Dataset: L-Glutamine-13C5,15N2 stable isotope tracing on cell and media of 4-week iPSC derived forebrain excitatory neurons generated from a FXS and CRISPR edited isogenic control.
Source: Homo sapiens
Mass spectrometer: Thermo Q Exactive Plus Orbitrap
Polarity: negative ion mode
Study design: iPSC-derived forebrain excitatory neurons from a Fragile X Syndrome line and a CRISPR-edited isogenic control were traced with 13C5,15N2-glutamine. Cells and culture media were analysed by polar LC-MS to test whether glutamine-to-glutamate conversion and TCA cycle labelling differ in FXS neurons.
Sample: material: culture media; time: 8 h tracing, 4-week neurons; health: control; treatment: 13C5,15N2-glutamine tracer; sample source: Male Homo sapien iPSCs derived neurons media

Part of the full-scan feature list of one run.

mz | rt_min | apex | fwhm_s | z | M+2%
236.903 | 9.67 | 2.5e5 | 57 | - | -
255.100 | 9.67 | 2.5e5 | 4 | - | -
243.100 | 9.67 | 2.5e5 | 4 | - | -
232.084 | 9.67 | 2.4e5 | 4 | - | -
139.050 | 9.67 | 2.3e5 | 6 | - | -
226.073 | 9.67 | 2.3e5 | 4 | - | -
229.084 | 9.67 | 2.3e5 | 4 | - | -
241.084 | 9.67 | 2.2e5 | 4 | - | -
193.072 | 9.67 | 2.1e5 | 6 | - | -
244.084 | 9.67 | 2.1e5 | 4 | - | -
224.094 | 9.67 | 2.1e5 | 4 | - | -
239.105 | 9.67 | 1.9e5 | 4 | - | -
140.046 | 9.67 | 1.9e5 | 4 | - | -
242.105 | 9.67 | 1.9e5 | 4 | - | -
230.068 | 9.67 | 1.9e5 | 3 | - | -
246.100 | 9.67 | 1.9e5 | 4 | - | -
143.034 | 9.67 | 1.9e5 | 19 | - | -
240.089 | 9.67 | 1.8e5 | 3 | - | -
257.116 | 9.67 | 1.7e5 | 3 | - | -
269.116 | 9.67 | 1.7e5 | 3 | - | -
251.105 | 9.67 | 1.7e5 | 4 | - | -
267.100 | 9.67 | 1.6e5 | 4 | - | -
177.041 | 9.67 | 1.6e5 | 6 | - | -
253.085 | 9.67 | 1.5e5 | 3 | - | -
223.074 | 9.67 | 1.5e5 | 4 | - | -
151.062 | 9.67 | 1.4e5 | 4 | - | -
127.050 | 9.67 | 1.4e5 | 7 | - | -
231.089 | 9.67 | 1.4e5 | 3 | - | -
282.111 | 9.67 | 1.4e5 | 4 | - | -
254.105 | 9.67 | 1.4e5 | 4 | - | -
141.019 | 9.67 | 1.3e5 | 17 | - | -
264.101 | 9.67 | 1.2e5 | 4 | - | -
297.153 | 9.67 | 1.2e5 | 56 | - | -
252.100 | 9.67 | 1.2e5 | 4 | - | -
256.084 | 9.67 | 1.1e5 | 3 | - | -
229.073 | 9.67 | 1.1e5 | 3 | - | -
231.100 | 9.67 | 1.1e5 | 3 | - | -
222.078 | 9.67 | 1.1e5 | 3 | - | -
187.097 | 9.67 | 1.1e5 | 22 | - | -
227.069 | 9.67 | 1.1e5 | 3 | - | -
258.100 | 9.67 | 1.1e5 | 4 | - | -
296.127 | 9.67 | 1.0e5 | 4 | - | -
227.093 | 9.67 | 1.0e5 | 4 | - | -
248.080 | 9.67 | 1.0e5 | 3 | - | -
281.116 | 9.67 | 1.0e5 | 4 | - | -
226.110 | 9.67 | 1.0e5 | 4 | - | -
221.067 | 9.67 | 1.0e5 | 5 | - | -
268.096 | 9.67 | 9.7e4 | 4 | - | -
294.112 | 9.67 | 9.7e4 | 3 | - | -
387.118 | 9.67 | 9.5e4 | 16 | - | -
140.034 | 9.67 | 9.3e4 | 9 | - | -
242.069 | 9.67 | 9.1e4 | 3 | - | -
266.116 | 9.67 | 8.6e4 | 4 | - | -
273.111 | 9.67 | 8.3e4 | 3 | - | -
239.069 | 9.67 | 8.1e4 | 3 | - | -
423.162 | 9.69 | 1.2e5 | 37 | - | -
409.146 | 9.72 | 1.0e5 | 46 | 1 | -
319.044 | 9.72 | 3.2e5 | 16 | 1 | -
560.141 | 9.74 | 4.1e5 | 16 | 1 | 7
535.038 | 9.74 | 8.2e4 | 13 | 1 | 15
402.995 | 9.74 | 7.8e5 | 22 | - | -
625.936 | 9.74 | 1.1e5 | 25 | - | -
403.992 | 9.76 | 4.1e5 | 22 | - | -
423.023 | 9.76 | 8.6e4 | 10 | 1 | -
407.003 | 9.77 | 1.3e5 | 23 | - | -
264.474 | 9.77 | 9.1e4 | 17 | - | -
263.476 | 9.79 | 6.4e5 | 16 | - | -
152.985 | 9.79 | 4.5e5 | 14 | - | -
196.012 | 9.79 | 1.6e5 | 16 | - | -
96.965 | 9.79 | 1.4e5 | 12 | - | -
279.567 | 9.79 | 8.7e4 | 14 | - | -
282.021 | 9.79 | 9.8e4 | 12 | - | -
603.967 | 9.79 | 8.4e4 | 20 | 1 | -
404.989 | 9.81 | 1.3e5 | 19 | - | -
104.034 | 9.81 | 1.0e5 | 26 | - | -
723.913 | 9.81 | 1.0e5 | 16 | - | -
136.051 | 9.84 | 6.5e5 | 6 | - | -
142.050 | 9.84 | 3.2e5 | 25 | - | -
228.089 | 9.84 | 1.5e5 | 6 | - | -
126.030 | 9.84 | 1.1e5 | 9 | - | -
184.001 | 9.84 | 9.4e4 | 20 | - | -
230.105 | 9.84 | 8.8e4 | 6 | - | -
118.040 | 9.86 | 6.9e5 | 7 | - | -
134.035 | 9.86 | 6.7e5 | 6 | - | -
82.029 | 9.86 | 6.4e5 | 7 | - | -
120.056 | 9.86 | 6.4e5 | 7 | - | -
163.062 | 9.86 | 5.9e5 | 7 | - | -
92.024 | 9.86 | 5.9e5 | 6 | - | -
133.051 | 9.86 | 5.9e5 | 7 | - | -
130.040 | 9.86 | 5.9e5 | 6 | - | -
157.051 | 9.86 | 5.7e5 | 6 | - | -
171.067 | 9.86 | 5.5e5 | 6 | - | -
121.051 | 9.86 | 5.5e5 | 6 | - | -
105.045 | 9.86 | 5.3e5 | 6 | - | -
81.044 | 9.86 | 5.0e5 | 9 | - | -
98.023 | 9.86 | 4.8e5 | 59 | - | -
90.008 | 9.86 | 4.6e5 | 6 | - | -
159.067 | 9.86 | 4.6e5 | 6 | - | -
150.066 | 9.86 | 4.5e5 | 7 | - | -
124.051 | 9.86 | 4.3e5 | 6 | - | -
107.024 | 9.86 | 4.2e5 | 6 | - | -
80.964 | 9.86 | 4.0e5 | 85 | - | -
147.067 | 9.86 | 4.0e5 | 6 | - | -
82.040 | 9.86 | 3.8e5 | 7 | - | -
108.019 | 9.86 | 3.8e5 | 6 | - | -
95.024 | 9.86 | 3.8e5 | 7 | - | -
189.078 | 9.86 | 3.4e5 | 6 | - | -
162.066 | 9.86 | 3.4e5 | 7 | - | -
110.035 | 9.86 | 3.4e5 | 6 | - | -
144.056 | 9.86 | 2.9e5 | 6 | - | -
119.024 | 9.86 | 2.9e5 | 6 | - | -
187.062 | 9.86 | 2.8e5 | 6 | - | -
86.023 | 9.86 | 2.7e5 | 33 | - | -
202.073 | 9.86 | 2.7e5 | 7 | - | -
172.062 | 9.86 | 2.6e5 | 4 | - | -
137.035 | 9.86 | 2.5e5 | 7 | - | -
111.055 | 9.86 | 2.4e5 | 7 | - | -
111.019 | 9.86 | 2.4e5 | 9 | - | -
125.035 | 9.86 | 2.3e5 | 7 | - | -
133.040 | 9.86 | 2.2e5 | 6 | - | -
545.970 | 9.86 | 2.1e5 | 16 | - | -
97.039 | 9.86 | 2.0e5 | 7 | - | -
138.066 | 9.86 | 2.0e5 | 7 | - | -
135.055 | 9.86 | 2.0e5 | 7 | - | -
152.046 | 9.86 | 1.9e5 | 7 | - | -
173.082 | 9.86 | 1.9e5 | 7 | - | -
114.018 | 9.86 | 1.8e5 | 9 | - | -
201.078 | 9.86 | 1.7e5 | 6 | - | -
139.050 | 9.86 | 1.6e5 | 6 | - | -
184.062 | 9.86 | 1.6e5 | 7 | - | -
158.046 | 9.86 | 1.6e5 | 6 | - | -
263.976 | 9.86 | 1.5e5 | 13 | - | -
138.030 | 9.86 | 1.5e5 | 7 | - | -
96.055 | 9.86 | 1.5e5 | 7 | - | -
196.062 | 9.86 | 1.4e5 | 4 | - | -
151.050 | 9.86 | 1.3e5 | 7 | - | -
74.992 | 9.86 | 1.3e5 | 22 | - | -
225.089 | 9.86 | 1.2e5 | 4 | - | -
204.089 | 9.86 | 1.2e5 | 7 | - | -
159.030 | 9.86 | 1.1e5 | 7 | - | -
191.057 | 9.86 | 1.1e5 | 6 | - | -
200.057 | 9.86 | 1.1e5 | 6 | - | -
151.062 | 9.86 | 1.1e5 | 6 | - | -
119.060 | 9.86 | 1.0e5 | 6 | - | -
98.035 | 9.86 | 1.0e5 | 7 | - | -
229.084 | 9.86 | 9.6e4 | 4 | - | -
255.100 | 9.86 | 8.5e4 | 6 | - | -
241.084 | 9.86 | 8.3e4 | 5 | - | -
243.100 | 9.86 | 8.8e4 | 5 | - | -
237.089 | 9.86 | 8.7e4 | 7 | - | -
74.023 | 9.88 | 4.7e5 | 35 | - | -
96.976 | 9.88 | 1.3e5 | 10 | - | -
625.947 | 9.88 | 1.0e5 | 23 | - | -
254.913 | 9.93 | 4.6e5 | 39 | - | -
272.000 | 9.93 | 8.9e4 | 13 | - | -
317.099 | 9.96 | 1.4e5 | 12 | - | -
289.116 | 9.96 | 1.1e5 | 13 | 1 | 25
241.012 | 9.98 | 1.4e5 | 16 | 1 | -
170.996 | 10.01 | 2.2e5 | 39 | - | -
132.029 | 10.01 | 1.9e5 | 14 | - | -
176.032 | 10.03 | 1.7e5 | 13 | - | -
357.000 | 10.05 | 2.3e5 | 15 | - | -
314.881 | 10.05 | 8.8e4 | 29 | - | -
615.260 | 10.08 | 1.7e5 | 19 | 1 | -
629.276 | 10.08 | 1.7e5 | 19 | 1 | -
101.023 | 10.10 | 5.1e5 | 7 | 1 | -
96.008 | 10.13 | 2.6e5 | 22 | - | -
563.114 | 10.13 | 2.5e5 | 14 | 1 | -
443.017 | 10.13 | 2.2e5 | 16 | 1 | -
430.098 | 10.13 | 1.3e5 | 13 | - | -
303.070 | 10.13 | 8.7e4 | 15 | - | -
429.088 | 10.13 | 1.0e5 | 15 | - | -
308.101 | 10.15 | 2.7e5 | 14 | - | -
146.045 | 10.15 | 2.7e5 | 22 | 1 | -
91.029 | 10.15 | 2.0e5 | 10 | - | -
306.094 | 10.15 | 1.9e5 | 19 | 1 | -
130.032 | 10.15 | 1.3e5 | 14 | - | -
309.097 | 10.15 | 1.2e5 | 17 | - | -
123.901 | 10.15 | 1.0e5 | 141 | - | -
425.081 | 10.17 | 5.4e5 | 16 | 1 | -
461.028 | 10.17 | 2.2e5 | 16 | - | -
325.066 | 10.17 | 1.7e5 | 12 | 1 | -
490.081 | 10.17 | 1.6e5 | 14 | 1 | 11
607.175 | 10.17 | 1.2e5 | 9 | 1 | 12
423.043 | 10.18 | 1.4e5 | 12 | 1 | -
149.008 | 10.20 | 2.7e5 | 14 | - | -
151.037 | 10.20 | 2.5e5 | 13 | 2 | -
473.072 | 10.25 | 4.6e5 | 9 | 1 | 4
71.012 | 10.25 | 9.5e4 | 6 | - | -
135.020 | 10.30 | 1.3e5 | 9 | - | -
101.023 | 10.32 | 5.5e5 | 9 | - | -
75.007 | 10.32 | 3.6e5 | 6 | - | -
169.980 | 10.32 | 3.0e5 | 17 | - | -
336.888 | 10.32 | 1.2e5 | 34 | - | -
289.068 | 10.34 | 4.7e5 | 14 | 1 | -
271.057 | 10.34 | 1.6e5 | 20 | 1 | -
168.988 | 10.37 | 2.9e5 | 19 | - | -
168.990 | 10.37 | 9.5e4 | 17 | - | -
168.965 | 10.37 | 8.3e4 | 13 | - | -
91.029 | 10.39 | 1.3e5 | 6 | - | -
321.131 | 10.42 | 1.0e5 | 16 | - | -
115.075 | 10.47 | 5.1e5 | 23 | - | -
225.985 | 10.47 | 2.3e5 | 12 | - | -
338.067 | 10.47 | 1.1e5 | 13 | 1 | -
205.035 | 10.49 | 5.3e5 | 15 | 1 | -
75.007 | 10.49 | 3.6e5 | 15 | - | -
133.013 | 10.51 | 6.5e5 | 10 | - | -
209.030 | 10.51 | 4.3e5 | 15 | - | -
84.008 | 10.51 | 2.8e5 | 35 | - | -
236.023 | 10.51 | 2.2e5 | 12 | 1 | 7
313.004 | 10.51 | 2.1e5 | 12 | - | -
118.997 | 10.51 | 9.0e4 | 13 | - | -
88.987 | 10.54 | 4.7e5 | 16 | - | -
259.013 | 10.54 | 9.9e4 | 13 | - | -
138.970 | 10.56 | 4.1e5 | 20 | - | -
170.996 | 10.56 | 1.1e5 | 15 | - | -
334.958 | 10.56 | 1.1e5 | 7 | 1 | -
148.964 | 10.56 | 8.6e4 | 12 | - | -
226.942 | 10.57 | 9.3e4 | 9 | - | -
111.008 | 10.59 | 6.8e5 | 9 | - | -
244.952 | 10.59 | 2.3e5 | 9 | - | -
588.076 | 10.59 | 8.2e4 | 16 | - | -
101.023 | 10.61 | 5.5e5 | 13 | - | -
121.028 | 10.61 | 4.2e5 | 12 | - | -
91.039 | 10.61 | 2.9e5 | 16 | - | -
246.062 | 10.63 | 1.7e5 | 10 | - | -
106.040 | 10.66 | 6.1e5 | 6 | - | -
80.964 | 10.66 | 3.9e5 | 12 | - | -
107.035 | 10.66 | 3.1e5 | 6 | - | -
121.040 | 10.66 | 2.7e5 | 44 | - | -
91.029 | 10.66 | 2.0e5 | 15 | - | -
96.976 | 10.66 | 1.4e5 | 16 | - | -
633.128 | 10.66 | 9.9e4 | 19 | - | -
134.035 | 10.66 | 9.6e4 | 6 | - | -
92.024 | 10.66 | 9.1e4 | 9 | - | -
136.051 | 10.66 | 8.9e4 | 6 | - | -
74.023 | 10.68 | 4.5e5 | 28 | - | -
307.578 | 10.68 | 3.9e5 | 13 | - | -
308.076 | 10.68 | 2.9e5 | 13 | 1 | 19
113.014 | 10.68 | 1.8e5 | 7 | - | -
621.179 | 10.68 | 1.7e5 | 14 | - | -
622.176 | 10.68 | 1.6e5 | 13 | 1 | -
229.046 | 10.68 | 1.5e5 | 16 | 1 | -
669.062 | 10.68 | 8.8e4 | 13 | 1 | -
305.069 | 10.69 | 7.9e5 | 12 | 2 | -
668.065 | 10.69 | 9.0e4 | 13 | - | -
615.154 | 10.71 | 6.9e5 | 13 | - | -
247.057 | 10.71 | 4.5e5 | 15 | 1 | 2
115.021 | 10.71 | 2.7e5 | 7 | - | -
261.073 | 10.71 | 2.7e5 | 16 | 1 | -
306.575 | 10.71 | 2.3e5 | 13 | - | -
307.073 | 10.71 | 2.2e5 | 10 | - | -
620.170 | 10.71 | 1.9e5 | 13 | - | -
275.018 | 10.73 | 1.9e5 | 19 | 1 | -
308.577 | 10.73 | 1.2e5 | 13 | - | -
667.065 | 10.73 | 1.1e5 | 15 | - | -
101.023 | 10.78 | 5.2e5 | 6 | - | -
194.936 | 10.78 | 1.2e5 | 33 | - | -
98.955 | 10.78 | 1.1e5 | 25 | - | -
112.011 | 10.80 | 5.0e5 | 10 | - | -
93.033 | 10.80 | 4.5e5 | 154 | 1 | -
131.025 | 10.80 | 1.4e5 | 9 | - | -
191.010 | 10.80 | 1.1e5 | 12 | - | -
174.937 | 10.80 | 9.3e4 | 25 | - | -
112.984 | 10.83 | 2.5e5 | 158 | - | -
91.029 | 10.83 | 1.3e5 | 10 | - | -
504.930 | 10.83 | 9.1e4 | 13 | - | -
164.115 | 10.83 | 8.4e4 | 233 | - | -
482.962 | 10.85 | 4.6e5 | 16 | - | -
133.032 | 10.85 | 2.9e5 | 13 | - | -
483.959 | 10.85 | 2.6e5 | 17 | 1 | 23
442.018 | 10.85 | 1.2e5 | 13 | - | -
486.969 | 10.85 | 1.0e5 | 14 | - | -
293.997 | 10.85 | 8.4e4 | 42 | - | -
88.039 | 10.88 | 3.3e5 | 6 | - | -
98.023 | 10.88 | 3.0e5 | 17 | - | -
86.031 | 10.88 | 1.4e5 | 12 | - | -
96.976 | 10.88 | 1.3e5 | 4 | - | -
115.021 | 10.90 | 6.0e5 | 17 | - | -
101.023 | 10.90 | 5.0e5 | 7 | - | -
174.012 | 10.90 | 4.7e5 | 16 | - | -
178.025 | 10.90 | 4.2e5 | 17 | - | -
121.028 | 10.90 | 3.9e5 | 7 | - | -
130.022 | 10.90 | 3.0e5 | 13 | - | -
177.022 | 10.90 | 2.2e5 | 16 | - | -
112.011 | 10.93 | 7.2e5 | 7 | - | -
85.028 | 10.93 | 5.7e5 | 25 | - | -
115.075 | 10.93 | 5.6e5 | 76 | - | -
114.018 | 10.93 | 4.3e5 | 29 | - | -
143.107 | 10.93 | 3.8e5 | 38 | - | -
176.018 | 10.93 | 3.7e5 | 15 | - | -
175.015 | 10.93 | 3.1e5 | 16 | - | -
294.994 | 10.93 | 2.7e5 | 50 | - | -
91.039 | 10.93 | 2.4e5 | 16 | - | -
132.028 | 10.93 | 1.9e5 | 13 | - | -
87.035 | 10.93 | 1.2e5 | 15 | - | -
147.029 | 10.93 | 1.1e5 | 112 | - | -
113.014 | 10.95 | 4.9e5 | 28 | - | -
74.023 | 10.95 | 4.1e5 | 9 | - | -
101.023 | 10.97 | 4.7e5 | 4 | - | -
75.007 | 10.97 | 3.4e5 | 22 | - | -
96.976 | 10.97 | 1.3e5 | 6 | - | -
168.990 | 10.97 | 1.1e5 | 22 | - | -
112.050 | 11.00 | 5.3e5 | 65 | - | -
91.029 | 11.00 | 1.7e5 | 10 | - | -
191.010 | 11.00 | 1.6e5 | 19 | - | -
138.970 | 11.00 | 1.5e5 | 70 | - | -
87.007 | 11.02 | 3.8e5 | 7 | - | -
101.023 | 11.05 | 5.1e5 | 4 | - | -
115.021 | 11.07 | 4.0e5 | 15 | - | -
360.971 | 11.07 | 2.8e5 | 19 | 1 | 2
191.028 | 11.07 | 1.2e5 | 28 | - | -
604.071 | 11.07 | 1.0e5 | 13 | 1 | 12
74.023 | 11.10 | 4.2e5 | 9 | - | -
143.107 | 11.12 | 3.8e5 | 16 | - | -
75.007 | 11.12 | 3.2e5 | 16 | - | -
91.039 | 11.12 | 2.4e5 | 38 | - | -
458.949 | 11.12 | 1.3e5 | 20 | - | -
101.023 | 11.14 | 4.6e5 | 9 | - | -
98.023 | 11.14 | 3.0e5 | 16 | - | -
91.029 | 11.17 | 3.1e5 | 4 | - | -
121.040 | 11.17 | 2.9e5 | 35 | - | -
109.040 | 11.19 | 6.7e5 | 6 | - | -
145.051 | 11.19 | 4.2e5 | 6 | - | -
132.056 | 11.19 | 3.9e5 | 10 | - | -
118.040 | 11.19 | 2.3e5 | 10 | - | -
148.051 | 11.19 | 2.1e5 | 9 | - | -
134.035 | 11.19 | 2.0e5 | 9 | - | -
120.056 | 11.19 | 2.0e5 | 10 | - | -
122.035 | 11.19 | 2.0e5 | 9 | - | -
105.045 | 11.19 | 1.9e5 | 9 | - | -
157.051 | 11.19 | 1.9e5 | 9 | - | -
92.024 | 11.19 | 1.8e5 | 9 | - | -
130.040 | 11.19 | 1.8e5 | 9 | - | -
121.051 | 11.19 | 1.8e5 | 9 | - | -
136.051 | 11.19 | 1.7e5 | 9 | - | -
133.051 | 11.19 | 1.5e5 | 10 | - | -
150.066 | 11.19 | 1.3e5 | 9 | - | -
147.067 | 11.19 | 1.3e5 | 6 | - | -
171.066 | 11.19 | 1.3e5 | 10 | - | -
162.066 | 11.19 | 1.1e5 | 9 | - | -
372.971 | 11.19 | 1.1e5 | 43 | - | -
110.035 | 11.19 | 1.1e5 | 10 | - | -
187.062 | 11.19 | 8.7e4 | 7 | - | -
108.019 | 11.19 | 8.6e4 | 6 | - | -
128.034 | 11.22 | 7.0e5 | 12 | - | -
481.978 | 11.22 | 1.1e5 | 16 | - | -
369.000 | 11.24 | 1.3e5 | 20 | - | -
354.044 | 11.24 | 9.8e4 | 20 | - | -
191.010 | 11.24 | 9.2e4 | 20 | - | -
115.021 | 11.31 | 2.8e5 | 19 | - | -
98.023 | 11.34 | 2.5e5 | 7 | - | -
129.055 | 11.34 | 2.3e5 | 26 | - | -
87.007 | 11.39 | 2.5e5 | 7 | - | -
128.034 | 11.41 | 6.2e5 | 15 | - | -
121.028 | 11.41 | 3.6e5 | 15 | - | -
216.928 | 11.41 | 2.4e5 | 89 | - | -
107.035 | 11.44 | 3.5e5 | 4 | - | -
91.029 | 11.44 | 2.2e5 | 9 | - | -
145.050 | 11.44 | 2.0e5 | 6 | - | -
136.051 | 11.44 | 1.2e5 | 9 | - | -
121.051 | 11.44 | 1.1e5 | 9 | - | -
238.910 | 11.44 | 9.6e4 | 74 | - | -
74.023 | 11.46 | 3.6e5 | 7 | - | -
422.088 | 11.46 | 2.5e5 | 12 | 1 | 3
174.946 | 11.48 | 3.1e5 | 83 | - | -
143.107 | 11.51 | 3.3e5 | 19 | - | -
80.964 | 11.51 | 3.0e5 | 16 | - | -
248.024 | 11.51 | 8.8e4 | 22 | - | -
234.914 | 11.53 | 1.2e5 | 51 | - | -
87.007 | 11.58 | 2.5e5 | 59 | - | -
252.924 | 11.61 | 1.4e5 | 58 | - | -
128.034 | 11.63 | 7.0e5 | 16 | - | -
302.052 | 11.63 | 1.3e5 | 10 | 1 | -
404.132 | 11.63 | 9.1e4 | 12 | 1 | -
80.964 | 11.65 | 3.1e5 | 9 | - | -
96.959 | 11.65 | 2.3e5 | 30 | - | -
158.943 | 11.65 | 1.4e5 | 81 | - | -
106.040 | 11.68 | 6.6e5 | 12 | - | -
101.023 | 11.68 | 5.2e5 | 26 | - | -
133.013 | 11.68 | 4.3e5 | 44 | - | -
107.035 | 11.68 | 3.9e5 | 6 | - | -
132.056 | 11.68 | 2.4e5 | 12 | - | -
121.051 | 11.68 | 9.6e4 | 9 | - | -
237.007 | 11.70 | 1.1e5 | 11 | - | -
75.007 | 11.73 | 3.2e5 | 32 | - | -
121.028 | 11.75 | 3.8e5 | 9 | 1 | -
579.028 | 11.75 | 2.9e5 | 13 | 1 | 30
121.040 | 11.75 | 2.7e5 | 12 | - | -
386.034 | 11.75 | 2.0e5 | 12 | 1 | 8
74.992 | 11.75 | 1.5e5 | 65 | - | -
239.871 | 11.80 | 9.9e4 | 51 | - | -
101.023 | 11.82 | 4.4e5 | 4 | - | -
240.871 | 11.82 | 2.7e5 | 45 | - | -
234.872 | 11.82 | 2.0e5 | 25 | - | -
237.871 | 11.82 | 1.7e5 | 48 | - | -
521.984 | 11.82 | 1.2e5 | 21 | 1 | -
265.148 | 11.83 | 9.4e4 | 58 | - | -
242.873 | 11.85 | 9.8e4 | 45 | - | -
128.034 | 11.87 | 6.8e5 | 13 | - | -
